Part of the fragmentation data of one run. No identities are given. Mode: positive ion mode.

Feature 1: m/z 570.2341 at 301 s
129.1017 <11>, 155.0843 <13>, 159.0918 <13>, 183.1491 <11>, 202.1089 <10>, 212.0799 <17>, 213.0649 <13>, 217.1328 <9>, 225.1379 <17>, 229.1533 <45>
230.1560 <10>, 233.0909 <10>, 244.1321 <13>, 245.1185 <17>, 245.1638 <10>, 250.0962 <100>, 251.0989 <15>, 251.1547 <11>, 278.0901 <25>, 278.1219 <9>
278.1482 <9>, 279.0946 <11>, 280.1432 <29>, 281.1460 <12>, 287.1681 <11>, 308.1316 <12>, 314.1690 <10>, 324.2062 <37>, 342.0905 <31>, 352.1968 <25>
353.1992 <20>, 407.1587 <9>, 506.2341 <18>, 507.2390 <10>, 515.2585 <13>, 516.2691 <11>

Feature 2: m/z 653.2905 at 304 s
110.0704 <4>, 116.0708 <3>, 120.0824 <3>, 183.1503 <6>, 185.0733 <4>, 199.1066 <4>, 211.1432 <3>, 212.0799 <5>, 213.0609 <7>, 217.1186 <47>
218.1214 <7>, 227.1002 <3>, 229.1553 <9>, 235.1125 <3>, 244.1291 <6>, 249.0977 <3>, 250.0995 <3>, 266.1299 <3>, 280.1434 <6>, 296.1026 <51>
297.1031 <13>, 298.1017 <3>, 303.1797 <5>, 306.0864 <3>, 308.1394 <3>, 324.0966 <100>, 325.1000 <27>, 326.1009 <3>, 326.2012 <5>, 330.1998 <4>
340.1837 <3>, 340.2253 <3>, 428.2182 <3>, 437.1775 <14>, 438.1892 <4>, 651.3568 <4>

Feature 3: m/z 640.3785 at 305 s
110.0714 <6>, 112.1097 <8>, 116.0716 <11>, 120.0796 <7>, 129.1021 <8>, 131.1336 <5>, 155.0849 <5>, 173.0883 <6>, 174.1012 <7>, 183.1491 <24>
192.1132 <8>, 211.1436 <16>, 215.1378 <8>, 217.1335 <8>, 220.1078 <8>, 221.1158 <5>, 229.1555 <16>, 231.1163 <5>, 243.1045 <6>, 252.1445 <5>
264.1383 <6>, 266.1234 <7>, 280.1418 <35>, 287.1852 <100>, 288.1884 <20>, 308.1383 <17>, 309.1441 <5>, 315.1810 <27>, 323.1674 <5>, 326.2050 <9>
394.2338 <5>, 412.2307 <6>, 472.2889 <7>, 525.3240 <6>, 552.2639 <6>, 602.0161 <8>

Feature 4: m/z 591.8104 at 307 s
86.0956 <12>, 110.0718 <20>, 120.0771 <22>, 129.1010 <13>, 130.0634 <10>, 167.1221 <10>, 181.0972 <10>, 183.1442 <11>, 195.1153 <14>, 201.1246 <11>
209.0878 <15>, 209.1292 <14>, 211.1201 <23>, 211.1441 <12>, 212.1362 <15>, 217.1289 <13>, 223.1464 <10>, 227.0990 <10>, 229.1316 <15>, 229.1571 <17>
245.1131 <100>, 246.1152 <13>, 279.1716 <11>, 280.1441 <23>, 310.1928 <37>, 328.1999 <11>, 328.2373 <11>, 338.1822 <38>, 342.1782 <39>, 343.1845 <13>
397.1428 <9>, 427.2695 <20>, 455.2589 <24>, 472.2865 <16>, 583.3206 <9>, 584.3259 <10>

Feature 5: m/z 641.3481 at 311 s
86.0973 <31>, 116.0702 <38>, 120.0816 <100>, 127.0875 <43>, 129.1010 <31>, 155.0860 <36>, 199.1050 <31>, 213.1335 <56>, 223.1408 <30>, 227.1017 <75>
229.1454 <88>, 230.1532 <31>, 244.1324 <48>, 245.1259 <30>, 247.1263 <30>, 255.1064 <46>, 283.1049 <45>, 284.1208 <30>, 310.1911 <31>, 324.2096 <47>
326.2068 <40>, 342.1811 <65>, 344.1776 <96>, 345.1828 <41>, 358.2144 <37>, 360.1883 <45>, 369.1586 <42>, 381.1507 <30>, 427.2726 <33>, 455.2694 <30>
473.2905 <36>, 494.3098 <36>, 498.2171 <32>, 531.2792 <68>, 532.2943 <34>, 583.3111 <33>

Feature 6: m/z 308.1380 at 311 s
93.0414 <10>, 105.0701 <7>, 110.0274 <7>, 110.0684 <8>, 114.0904 <6>, 117.9527 <8>, 123.0783 <7>, 128.0473 <7>, 129.1034 <7>, 137.0697 <9>
139.0808 <9>, 152.0789 <9>, 153.1003 <6>, 155.0581 <8>, 163.1141 <9>, 169.0854 <6>, 177.0458 <8>, 177.9969 <7>, 178.0698 <9>, 181.0453 <7>
183.0539 <20>, 195.1170 <6>, 196.1930 <7>, 205.0750 <98>, 206.0611 <8>, 206.0801 <23>, 211.0497 <12>, 232.0644 <6>, 233.0695 <48>, 234.0719 <13>
257.0929 <8>, 261.0651 <74>, 262.0694 <20>, 279.0750 <100>, 280.0742 <32>, 281.0711 <8>

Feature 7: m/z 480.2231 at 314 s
110.0717 <3>, 129.1005 <2>, 131.0586 <1>, 167.0603 <5>, 168.0625 <1>, 171.1076 <2>, 184.8494 <1>, 185.0705 <6>, 186.0740 <2>, 187.1069 <4>
195.0541 <5>, 208.1316 <1>, 211.1421 <2>, 213.0656 <13>, 221.1069 <2>, 224.0812 <2>, 229.1617 <2>, 238.0964 <5>, 248.1177 <9>, 249.1223 <2>
252.0713 <3>, 266.0900 <3>, 266.1284 <100>, 266.1803 <3>, 267.0720 <2>, 267.0959 <2>, 267.1306 <22>, 268.1325 <3>, 294.1238 <9>, 295.1243 <3>
300.1692 <2>, 310.1009 <3>, 310.1422 <2>, 321.6590 <1>, 328.1008 <2>, 456.8024 <2>

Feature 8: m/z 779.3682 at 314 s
115.0830 <2>, 167.0562 <1>, 186.1245 <1>, 198.1223 <1>, 203.1037 <1>, 211.1353 <2>, 213.0661 <1>, 213.0858 <2>, 226.1186 <11>, 229.1501 <1>
230.1110 <1>, 244.1252 <2>, 251.1476 <2>, 262.1316 <1>, 280.1436 <59>, 281.1475 <8>, 282.1511 <1>, 308.1390 <100>, 308.1942 <2>, 309.1413 <20>
310.1412 <4>, 326.2060 <3>, 344.1820 <2>, 355.1590 <7>, 356.1671 <1>, 357.1765 <2>, 357.2122 <1>, 373.1656 <2>, 375.1880 <2>, 405.1865 <2>
454.2172 <2>, 455.2161 <1>, 472.2383 <19>, 473.2415 <6>, 551.2437 <1>, 779.3644 <2>

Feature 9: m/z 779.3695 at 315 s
99.0920 <1>, 101.0706 <2>, 102.0582 <1>, 115.0866 <2>, 118.0862 <1>, 167.0594 <1>, 173.1364 <1>, 185.0710 <1>, 197.1333 <1>, 198.1230 <1>
213.0656 <2>, 226.1174 <11>, 227.1223 <1>, 229.1560 <1>, 244.1287 <2>, 280.1440 <73>, 281.1456 <14>, 282.1474 <1>, 308.1382 <100>, 309.1402 <17>
310.1444 <4>, 314.1682 <1>, 327.1671 <1>, 355.1596 <6>, 356.1627 <1>, 357.1756 <2>, 357.2132 <1>, 375.1901 <1>, 376.1876 <1>, 455.2179 <2>
472.2375 <18>, 473.2413 <6>, 662.2841 <1>, 779.3800 <1>

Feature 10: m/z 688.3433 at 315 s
86.0999 <2>, 116.0707 <10>, 120.0830 <3>, 129.1008 <3>, 183.1480 <51>, 184.1513 <5>, 185.1603 <3>, 193.1038 <2>, 199.1089 <2>, 211.1434 <55>
212.1458 <8>, 215.1390 <3>, 217.1230 <3>, 227.1020 <3>, 229.1196 <2>, 229.1530 <13>, 230.1139 <2>, 230.1584 <3>, 240.0719 <5>, 245.1277 <3>
250.0617 <5>, 251.0643 <2>, 263.1347 <3>, 268.0723 <15>, 269.0771 <3>, 326.2047 <22>, 335.1484 <100>, 336.1523 <27>, 337.1537 <4>, 339.1777 <3>
360.1875 <3>, 363.1439 <45>, 364.1458 <16>, 460.1931 <17>, 461.1951 <7>, 461.2697 <2>

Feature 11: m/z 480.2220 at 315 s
86.0973 <6>, 105.0343 <3>, 129.1018 <5>, 167.0594 <6>, 183.1497 <3>, 185.0708 <17>, 187.1077 <8>, 188.1053 <3>, 195.0572 <5>, 213.0648 <13>
215.0766 <4>, 224.0803 <9>, 231.1256 <2>, 238.0970 <26>, 239.0990 <3>, 240.0954 <4>, 248.1151 <9>, 252.0757 <4>, 266.0935 <17>, 266.1278 <100>
267.0921 <5>, 267.1311 <25>, 268.1295 <4>, 294.1207 <6>, 296.0858 <4>, 299.0552 <3>, 305.1620 <3>, 322.1689 <2>, 332.1529 <3>, 353.1827 <2>
381.1739 <3>, 416.2913 <3>, 424.3031 <3>, 424.6796 <2>, 475.7817 <3>, 476.1763 <3>

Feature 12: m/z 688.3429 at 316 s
116.0700 <7>, 129.0615 <4>, 183.1491 <45>, 184.1495 <3>, 198.1582 <3>, 211.1423 <42>, 211.1921 <3>, 212.1469 <8>, 214.0862 <3>, 222.0618 <3>
226.1151 <3>, 229.1553 <15>, 230.1557 <5>, 240.0765 <10>, 244.1274 <4>, 250.0609 <3>, 267.1261 <3>, 268.0700 <8>, 269.0772 <3>, 304.1192 <3>
317.2961 <3>, 326.2068 <22>, 327.2073 <6>, 335.1491 <100>, 336.1537 <23>, 337.1506 <8>, 357.1626 <3>, 361.1822 <4>, 363.1432 <39>, 364.1466 <11>
365.1520 <5>, 460.1938 <14>, 461.1952 <4>, 573.2742 <4>, 602.0360 <3>, 641.8058 <3>

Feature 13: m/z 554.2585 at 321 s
123.1156 <2>, 136.0769 <3>, 141.1055 <2>, 143.1135 <2>, 167.0600 <2>, 185.0736 <10>, 195.0531 <3>, 196.0606 <3>, 197.1280 <2>, 212.0801 <8>
213.0656 <9>, 214.0626 <4>, 229.1500 <4>, 230.1584 <2>, 234.0996 <2>, 244.1273 <3>, 245.1090 <2>, 263.1403 <3>, 278.0905 <3>, 280.1383 <10>
281.1450 <2>, 296.1024 <100>, 297.1058 <23>, 298.1100 <2>, 298.1655 <3>, 306.0844 <4>, 308.1383 <3>, 319.0440 <2>, 324.0972 <76>, 324.1609 <3>
325.0992 <24>, 326.1032 <3>, 326.1978 <4>, 338.2294 <4>, 355.2917 <2>, 542.7654 <2>

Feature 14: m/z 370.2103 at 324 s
110.0703 <18>, 167.0601 <45>, 183.0536 <11>, 185.0714 <42>, 188.0446 <37>, 195.0549 <31>, 196.0600 <11>, 197.0626 <12>, 206.0558 <31>, 207.0528 <11>
211.0496 <28>, 211.1429 <12>, 213.0645 <42>, 217.0742 <14>, 221.1077 <11>, 229.1582 <25>, 231.1230 <21>, 232.1271 <14>, 236.0812 <56>, 237.0818 <25>
240.0770 <11>, 241.0581 <11>, 256.1364 <12>, 257.0552 <11>, 267.0811 <14>, 273.1345 <82>, 274.1380 <28>, 278.1271 <45>, 279.1395 <16>, 301.1304 <27>
306.1210 <100>, 307.1213 <22>, 313.1738 <12>, 324.1318 <82>, 325.1346 <34>, 352.1259 <22>

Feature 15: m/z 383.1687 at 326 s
84.0786 <10>, 100.9687 <5>, 120.0803 <8>, 126.0666 <6>, 129.0547 <6>, 129.1046 <5>, 139.0878 <8>, 156.0685 <5>, 167.0616 <28>, 168.0718 <9>
182.0762 <5>, 185.0695 <23>, 186.0749 <7>, 188.1448 <17>, 195.0536 <27>, 212.0818 <41>, 213.0655 <21>, 214.0732 <5>, 216.0981 <5>, 222.1248 <5>
246.1326 <5>, 251.1223 <5>, 256.1206 <8>, 259.1216 <5>, 262.1286 <10>, 280.1437 <100>, 280.1874 <6>, 281.1474 <11>, 281.1909 <5>, 282.1508 <7>
295.0216 <5>, 301.0375 <6>, 313.2090 <5>, 319.1150 <5>, 340.1375 <6>, 383.1661 <8>

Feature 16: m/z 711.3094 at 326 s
129.1027 <8>, 143.0113 <4>, 183.1483 <5>, 186.1244 <4>, 195.0782 <4>, 215.1418 <8>, 216.1343 <5>, 229.1529 <45>, 230.1563 <7>, 240.1295 <4>
247.1190 <4>, 264.1070 <4>, 279.1713 <5>, 308.1018 <100>, 309.1060 <25>, 310.1132 <5>, 311.2387 <5>, 335.9821 <4>, 336.0952 <42>, 337.1014 <12>
346.1595 <4>, 387.1764 <4>, 400.9867 <4>, 447.9410 <4>, 460.3308 <4>, 473.1664 <4>, 483.1642 <4>, 492.2456 <5>, 534.1842 <4>, 535.3503 <4>
557.2643 <4>, 562.7867 <4>, 570.5610 <4>, 577.2491 <4>, 583.3168 <4>, 622.6589 <4>

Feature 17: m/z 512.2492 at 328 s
95.0249 <1>, 110.0710 <1>, 116.0705 <3>, 120.0803 <1>, 129.1011 <1>, 160.0770 <2>, 167.0625 <5>, 168.0636 <1>, 172.1153 <1>, 180.0835 <1>
185.0692 <3>, 186.0756 <2>, 195.0542 <4>, 212.0813 <9>, 213.0649 <5>, 214.0616 <1>, 224.0795 <1>, 229.1522 <2>, 244.1378 <1>, 245.1190 <1>
262.1347 <4>, 266.1248 <4>, 267.1260 <2>, 279.7362 <1>, 280.1436 <100>, 281.1467 <26>, 282.1498 <2>, 294.1173 <2>, 308.1374 <26>, 309.1442 <6>
310.1440 <1>, 314.1289 <2>, 351.1758 <1>, 407.2109 <1>, 470.1755 <1>, 509.2420 <2>

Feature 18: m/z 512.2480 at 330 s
110.0685 <15>, 116.0693 <12>, 120.0824 <10>, 121.0776 <9>, 129.1034 <10>, 130.0502 <9>, 132.0846 <9>, 136.0741 <20>, 170.0683 <16>, 182.0815 <17>
203.1343 <9>, 212.0811 <12>, 225.1016 <17>, 226.1543 <11>, 228.0085 <9>, 229.1519 <12>, 237.2334 <10>, 244.1784 <10>, 265.1085 <9>, 266.1253 <39>
267.1343 <13>, 280.1439 <100>, 281.1485 <26>, 284.1399 <10>, 293.1278 <10>, 298.1827 <10>, 308.1412 <22>, 309.1418 <13>, 314.9282 <9>, 402.1818 <9>
421.6862 <10>, 449.2504 <9>, 461.2142 <10>, 468.2029 <11>, 509.2419 <56>, 510.2432 <38>

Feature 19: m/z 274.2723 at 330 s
88.0772 <13>, 91.0657 <9>, 95.0830 <9>, 98.0599 <13>, 99.9864 <10>, 102.0946 <10>, 104.0640 <10>, 105.0701 <8>, 106.0847 <17>, 107.0928 <12>
110.0707 <9>, 111.0787 <9>, 114.1138 <11>, 116.0693 <8>, 121.1038 <8>, 122.1056 <9>, 128.1036 <8>, 133.1009 <9>, 145.9741 <11>, 146.0822 <8>
155.0867 <10>, 157.1008 <8>, 159.1228 <8>, 161.1350 <10>, 168.0712 <9>, 176.1178 <9>, 193.0099 <8>, 195.1004 <8>, 200.1019 <9>, 220.1505 <9>
229.1505 <9>, 237.1814 <9>, 254.2438 <16>, 255.2435 <10>, 256.2593 <24>, 274.2706 <100>

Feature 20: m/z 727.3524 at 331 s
116.0699 <9>, 119.0824 <1>, 129.1028 <2>, 156.0754 <2>, 177.1613 <1>, 183.1490 <43>, 184.1503 <5>, 186.1180 <2>, 203.0992 <2>, 211.1444 <45>
212.1479 <7>, 213.1502 <2>, 229.1540 <7>, 235.1141 <2>, 261.0739 <5>, 263.1365 <2>, 279.0893 <4>, 289.0711 <5>, 290.0760 <2>, 307.0831 <10>
326.2065 <28>, 327.2090 <7>, 372.8086 <2>, 374.1609 <100>, 375.1616 <26>, 376.1674 <5>, 376.1726 <4>, 402.1535 <47>, 403.1570 <13>, 499.2062 <9>
500.2126 <3>, 571.0410 <1>, 585.2959 <2>, 612.2894 <4>, 613.2896 <2>, 725.4628 <2>

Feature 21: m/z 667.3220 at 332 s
167.0609 <2>, 185.0706 <3>, 195.0545 <3>, 213.0658 <5>, 229.1517 <2>, 264.1128 <81>, 265.1155 <15>, 266.1183 <2>, 292.1077 <100>, 293.1101 <14>
294.1148 <3>, 439.1788 <1>, 622.0281 <2>

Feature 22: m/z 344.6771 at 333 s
84.0805 <3>, 105.0336 <22>, 106.0371 <5>, 110.0707 <4>, 116.0700 <23>, 117.0721 <6>, 146.0400 <5>, 147.1125 <3>, 155.0963 <3>, 157.1332 <3>
166.1212 <3>, 185.0719 <5>, 185.0922 <5>, 194.0756 <6>, 194.1129 <3>, 215.1216 <3>, 222.0668 <8>, 223.0695 <3>, 239.0903 <3>, 240.0757 <3>
244.1724 <3>, 250.0602 <34>, 250.0997 <3>, 251.0633 <7>, 266.1585 <4>, 267.0869 <22>, 268.0714 <56>, 269.0707 <15>, 279.0866 <7>, 293.1050 <3>
300.1754 <3>, 307.0883 <4>, 317.1475 <5>, 335.1493 <100>, 336.1518 <20>, 337.1544 <4>

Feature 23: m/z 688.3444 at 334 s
116.0702 <15>, 117.0756 <2>, 183.1491 <77>, 184.1516 <8>, 185.1537 <1>, 211.1440 <75>, 212.1473 <7>, 213.1491 <1>, 229.1545 <11>, 250.0606 <11>
251.0634 <2>, 267.0875 <2>, 268.0713 <32>, 269.0745 <7>, 279.0870 <1>, 326.2061 <27>, 327.2092 <5>, 335.1500 <100>, 336.1523 <21>, 337.1527 <4>
363.1445 <61>, 364.1454 <13>, 365.1469 <3>, 460.1963 <16>, 461.1988 <4>, 462.2060 <2>, 545.2845 <1>, 573.2759 <3>

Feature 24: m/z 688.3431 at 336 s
116.0705 <15>, 159.0953 <1>, 183.1492 <76>, 184.1530 <6>, 185.1534 <3>, 211.1429 <66>, 212.1465 <10>, 213.1514 <1>, 229.1538 <8>, 230.1594 <2>
243.1184 <1>, 250.0618 <11>, 251.0619 <3>, 257.1155 <2>, 268.0710 <28>, 269.0721 <5>, 279.0863 <2>, 304.2164 <1>, 326.2059 <23>, 327.2106 <5>
335.0320 <1>, 335.1491 <100>, 336.1528 <29>, 337.1513 <4>, 338.6656 <1>, 363.1433 <63>, 364.1469 <18>, 365.1531 <5>, 395.1096 <2>, 453.1872 <2>
454.1895 <2>, 460.1954 <13>, 461.1993 <4>, 545.2900 <1>, 573.2797 <3>, 574.2819 <1>

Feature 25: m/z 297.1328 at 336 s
79.0562 <5>, 83.0520 <6>, 83.0882 <5>, 84.0568 <4>, 84.0805 <5>, 91.0621 <5>, 103.0513 <7>, 105.0704 <29>, 107.0880 <5>, 110.0755 <4>
119.9604 <6>, 123.0797 <7>, 128.1104 <5>, 130.0860 <4>, 132.8763 <4>, 133.0299 <5>, 133.0644 <100>, 133.1017 <7>, 134.0700 <10>, 138.1308 <4>
145.0996 <7>, 173.0163 <5>, 194.1189 <4>, 202.1005 <4>, 210.0557 <4>, 217.1936 <4>, 218.9960 <4>, 221.9208 <4>, 227.0132 <4>, 229.1054 <4>
250.0586 <4>, 253.0571 <4>, 258.0395 <4>, 271.1136 <4>, 272.0996 <4>, 279.1118 <4>

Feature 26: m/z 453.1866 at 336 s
55.0213 <6>, 84.0805 <6>, 107.0845 <6>, 110.0714 <8>, 111.0432 <5>, 111.0872 <5>, 112.1077 <6>, 116.0745 <5>, 120.0794 <8>, 122.9836 <5>
129.0996 <5>, 135.0181 <6>, 141.1137 <6>, 165.1030 <5>, 169.1321 <8>, 183.1484 <7>, 189.1687 <5>, 203.0134 <5>, 204.1473 <5>, 210.0182 <7>
225.1185 <5>, 230.0662 <6>, 230.1627 <6>, 234.1240 <5>, 252.0841 <7>, 255.0912 <5>, 261.1349 <5>, 274.1099 <6>, 285.9879 <7>, 303.1197 <10>
320.1173 <7>, 335.1519 <9>, 338.0855 <6>, 363.1478 <5>, 380.1608 <5>, 453.1879 <100>

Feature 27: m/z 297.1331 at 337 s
95.0850 <10>, 97.0664 <11>, 102.0943 <11>, 103.0526 <20>, 105.0666 <50>, 106.0729 <16>, 107.0826 <11>, 113.0990 <13>, 116.0928 <12>, 131.0040 <10>
133.0647 <100>, 133.1002 <11>, 134.0673 <26>, 137.0442 <13>, 137.0908 <10>, 140.0507 <13>, 145.1015 <10>, 147.1074 <10>, 151.1098 <10>, 153.1127 <12>
155.1263 <16>, 164.1211 <11>, 165.0212 <10>, 176.1125 <10>, 179.1431 <13>, 181.0932 <13>, 183.1480 <10>, 189.0975 <14>, 220.1783 <10>, 221.1071 <10>
239.1385 <12>, 262.1426 <10>, 279.0352 <15>, 279.1913 <11>, 283.2580 <11>, 289.1360 <10>

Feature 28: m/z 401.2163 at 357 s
77.0368 <10>, 84.0850 <9>, 86.0972 <9>, 101.0686 <14>, 105.0344 <28>, 107.0826 <8>, 115.9581 <15>, 131.9591 <9>, 131.9750 <10>, 135.0504 <8>
146.0294 <8>, 154.1564 <8>, 162.0664 <8>, 163.1092 <9>, 177.0211 <9>, 183.1470 <13>, 229.1546 <19>, 230.1566 <8>, 250.0602 <33>, 251.0639 <12>
257.1121 <9>, 260.1543 <8>, 267.0876 <10>, 268.0697 <37>, 269.0724 <17>, 302.1916 <9>, 311.9467 <12>, 320.6772 <8>, 335.1480 <100>, 335.2030 <13>
336.1512 <26>, 336.2191 <9>, 343.1467 <9>, 363.1440 <18>, 364.1495 <9>, 399.3061 <18>

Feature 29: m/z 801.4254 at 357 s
116.0691 <5>, 128.0834 <6>, 183.1464 <17>, 211.1438 <8>, 229.1541 <100>, 230.1597 <9>, 230.1958 <6>, 250.0587 <7>, 256.2258 <6>, 268.0678 <12>
294.1941 <5>, 298.1039 <4>, 308.1920 <5>, 326.1666 <5>, 335.1467 <37>, 336.1473 <6>, 342.6682 <5>, 349.1292 <5>, 363.1425 <42>, 364.1448 <13>
430.1205 <5>, 437.1777 <6>, 437.2005 <7>, 438.1942 <8>, 439.2907 <15>, 439.7336 <5>, 454.0706 <5>, 460.1969 <13>, 489.7090 <5>, 573.2759 <6>
573.3211 <6>, 614.4085 <5>, 622.0253 <5>, 644.8109 <4>, 654.8690 <5>, 706.0158 <5>

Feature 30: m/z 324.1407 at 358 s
80.9478 <11>, 81.0700 <23>, 96.0819 <11>, 110.0671 <10>, 114.0969 <10>, 115.0397 <32>, 120.0794 <9>, 123.1158 <57>, 124.1210 <11>, 125.0577 <12>
133.0436 <10>, 137.0582 <12>, 138.1097 <11>, 145.0677 <10>, 147.1098 <11>, 151.0756 <16>, 151.1465 <12>, 155.0336 <32>, 157.0310 <11>, 167.0585 <100>
168.0635 <22>, 182.1138 <11>, 185.0694 <66>, 194.0690 <12>, 195.0552 <19>, 209.1031 <10>, 212.0770 <10>, 213.0677 <27>, 224.0808 <10>, 234.1574 <10>
277.1366 <26>, 278.1440 <18>, 280.1431 <83>, 281.1493 <21>, 285.2810 <10>, 287.2261 <10>

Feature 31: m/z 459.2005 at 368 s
97.0370 <5>, 132.1029 <6>, 140.0624 <7>, 153.0684 <5>, 158.0649 <6>, 167.0608 <9>, 167.0857 <5>, 168.0673 <6>, 177.9797 <5>, 181.0814 <5>
187.1536 <5>, 188.9390 <6>, 195.0553 <22>, 200.0963 <5>, 207.0677 <5>, 213.0585 <13>, 214.0666 <5>, 217.1320 <5>, 221.1201 <6>, 223.1289 <6>
224.0875 <5>, 231.0977 <5>, 240.1723 <6>, 248.1180 <8>, 249.1153 <7>, 266.1276 <100>, 267.0279 <5>, 267.1310 <22>, 278.9024 <5>, 294.1193 <7>
314.1271 <19>, 320.0069 <5>, 330.1562 <5>, 382.7889 <6>, 440.2087 <6>, 457.0869 <7>

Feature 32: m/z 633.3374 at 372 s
112.0826 <2>, 116.0712 <3>, 136.0826 <2>, 167.0909 <2>, 183.1483 <9>, 184.1526 <5>, 185.0695 <3>, 189.1850 <2>, 195.0534 <2>, 196.1180 <2>
211.1455 <8>, 212.1423 <2>, 213.0640 <2>, 224.0844 <2>, 229.1550 <6>, 231.1589 <2>, 244.1322 <2>, 245.1317 <2>, 249.1843 <2>, 261.1058 <2>
279.2943 <2>, 280.1436 <100>, 281.1475 <18>, 282.1454 <2>, 307.7455 <2>, 308.1387 <58>, 309.1407 <11>, 310.1529 <2>, 313.2078 <2>, 314.1703 <2>
326.2075 <10>, 327.2111 <3>, 350.9673 <2>, 405.1907 <3>, 437.1892 <3>, 491.2629 <2>

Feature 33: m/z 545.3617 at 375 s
97.0742 <9>, 113.0610 <9>, 116.0650 <9>, 129.0728 <11>, 133.0645 <8>, 137.1350 <11>, 138.0911 <10>, 146.0606 <11>, 155.1264 <10>, 158.1264 <8>
161.0670 <12>, 170.1184 <11>, 173.0816 <9>, 192.0143 <9>, 194.0469 <8>, 210.0700 <9>, 233.0941 <10>, 241.1716 <9>, 277.1492 <8>, 286.1862 <8>
292.1826 <9>, 331.1647 <9>, 335.1384 <14>, 335.1616 <9>, 343.1282 <9>, 353.1637 <9>, 362.1899 <10>, 401.2059 <9>, 413.1745 <11>, 416.2184 <9>
446.0963 <9>, 451.8961 <9>, 455.9903 <9>, 479.1654 <9>, 542.3596 <10>, 545.3624 <100>

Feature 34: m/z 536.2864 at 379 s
110.0692 <1>, 119.0889 <2>, 120.0801 <2>, 126.0622 <1>, 129.1067 <2>, 140.0469 <2>, 159.0928 <3>, 167.0625 <6>, 185.0707 <3>, 186.0753 <2>
195.0556 <6>, 201.1301 <2>, 212.0836 <8>, 213.0658 <8>, 225.2197 <2>, 229.1523 <11>, 245.1221 <2>, 247.1332 <2>, 250.1877 <2>, 262.1327 <5>
264.1178 <2>, 280.1440 <100>, 281.1468 <24>, 282.1437 <2>, 286.1054 <2>, 297.2054 <3>, 299.1928 <2>, 303.1148 <2>, 308.1409 <10>, 309.1313 <2>
327.1819 <2>, 329.2050 <3>, 357.2926 <2>, 405.1812 <2>, 498.7190 <2>, 508.1965 <2>

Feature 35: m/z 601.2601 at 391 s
129.1067 <5>, 130.0842 <6>, 138.0922 <5>, 141.0026 <5>, 142.0856 <5>, 148.0782 <6>, 155.1238 <6>, 164.9242 <6>, 175.0773 <7>, 177.8551 <5>
183.1426 <5>, 213.0957 <8>, 228.1796 <5>, 231.1316 <5>, 235.0921 <5>, 235.1249 <5>, 241.0974 <6>, 267.1124 <5>, 268.1302 <6>, 273.1954 <5>
283.0606 <5>, 326.0947 <5>, 355.1278 <5>, 358.1534 <5>, 363.2233 <5>, 382.2446 <5>, 396.2444 <5>, 408.7780 <6>, 432.0312 <7>, 434.1018 <5>
472.1207 <5>, 558.0181 <7>, 583.3038 <5>, 587.8204 <5>, 595.2292 <5>, 601.2589 <100>

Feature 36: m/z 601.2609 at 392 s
113.0610 <12>, 177.0158 <12>, 178.0514 <11>, 182.0602 <11>, 187.1047 <11>, 188.0712 <11>, 201.0873 <11>, 205.0841 <11>, 215.1449 <12>, 217.1144 <18>
229.1144 <17>, 229.1522 <11>, 232.1027 <11>, 243.1109 <12>, 244.9771 <11>, 245.1234 <11>, 252.1030 <11>, 252.2292 <16>, 267.1612 <12>, 269.0613 <12>
270.9905 <14>, 286.0752 <12>, 304.1123 <11>, 311.2054 <11>, 314.1620 <11>, 317.1837 <17>, 331.2081 <11>, 359.2226 <11>, 378.0475 <11>, 380.3157 <11>
385.1945 <11>, 558.0233 <11>, 589.8560 <11>, 591.7644 <11>, 595.8040 <11>, 601.2595 <100>

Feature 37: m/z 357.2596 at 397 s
84.0458 <12>, 115.9601 <10>, 120.0779 <9>, 126.0288 <14>, 129.0706 <9>, 129.1078 <15>, 130.0502 <9>, 133.0596 <9>, 146.0654 <10>, 152.1525 <9>
164.0676 <9>, 168.9899 <9>, 183.1534 <9>, 191.1256 <10>, 196.0901 <8>, 202.1061 <10>, 212.1205 <10>, 213.1436 <10>, 214.1489 <9>, 222.1162 <9>
229.1174 <9>, 239.1785 <8>, 245.0664 <9>, 260.0421 <9>, 265.1668 <11>, 270.9891 <10>, 271.1004 <10>, 279.1714 <8>, 284.1553 <8>, 285.1111 <13>
301.0883 <9>, 310.1002 <9>, 314.2690 <13>, 339.1302 <9>, 340.3099 <9>, 357.2586 <100>

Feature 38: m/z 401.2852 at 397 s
115.9611 <22>, 116.9749 <11>, 117.9582 <13>, 118.9718 <9>, 119.9538 <9>, 124.9910 <10>, 133.0619 <13>, 146.0269 <10>, 147.9573 <9>, 153.9822 <12>
157.0784 <10>, 158.0614 <9>, 162.0498 <10>, 172.1329 <11>, 174.0340 <11>, 175.0826 <11>, 178.0620 <10>, 182.0789 <11>, 213.1494 <11>, 235.1500 <10>
246.0174 <10>, 248.9129 <10>, 250.9271 <10>, 265.1151 <10>, 270.9269 <9>, 303.0768 <12>, 309.9558 <14>, 315.1118 <10>, 328.2592 <10>, 337.2513 <10>
351.9785 <10>, 371.9734 <10>, 373.9772 <10>, 395.9566 <10>, 399.3072 <13>, 401.2865 <100>

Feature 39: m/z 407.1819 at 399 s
84.0859 <7>, 96.0605 <7>, 110.0745 <10>, 112.0887 <6>, 129.1022 <7>, 130.0661 <7>, 133.0989 <6>, 146.0942 <6>, 150.0220 <7>, 158.9849 <6>
164.9319 <7>, 171.0296 <6>, 184.1501 <7>, 185.9211 <7>, 196.9623 <6>, 207.0730 <6>, 212.8883 <7>, 220.1181 <6>, 221.1219 <7>, 225.1600 <6>
236.1234 <6>, 242.1294 <7>, 254.1269 <6>, 259.9491 <7>, 272.1683 <7>, 296.1511 <15>, 297.1636 <6>, 301.1696 <6>, 306.1539 <6>, 315.1309 <7>
317.2572 <6>, 337.1564 <7>, 351.2206 <6>, 372.1459 <7>, 375.3855 <7>, 407.1823 <100>

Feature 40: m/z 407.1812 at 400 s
96.0468 <12>, 96.0760 <9>, 114.0905 <11>, 115.0436 <9>, 121.1038 <13>, 123.1357 <13>, 129.1067 <11>, 130.0616 <11>, 137.1071 <9>, 147.1195 <8>
161.0978 <11>, 164.1162 <11>, 169.1398 <10>, 177.1322 <10>, 181.0905 <10>, 183.1555 <10>, 191.1064 <9>, 195.1449 <10>, 214.0616 <9>, 215.0654 <13>
220.0561 <9>, 224.0727 <9>, 228.9549 <9>, 236.1203 <9>, 257.0536 <10>, 273.0676 <10>, 273.1103 <14>, 278.1229 <10>, 296.1534 <9>, 312.1617 <10>
323.6942 <9>, 329.1890 <9>, 343.2092 <10>, 372.2302 <10>, 404.2174 <11>, 407.1826 <100>

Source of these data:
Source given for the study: environmental samples
Instrument: maXis
Preparation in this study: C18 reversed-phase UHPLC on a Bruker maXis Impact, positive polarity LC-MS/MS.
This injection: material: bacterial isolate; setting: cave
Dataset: Cave Bacteria Metabolic Profiling
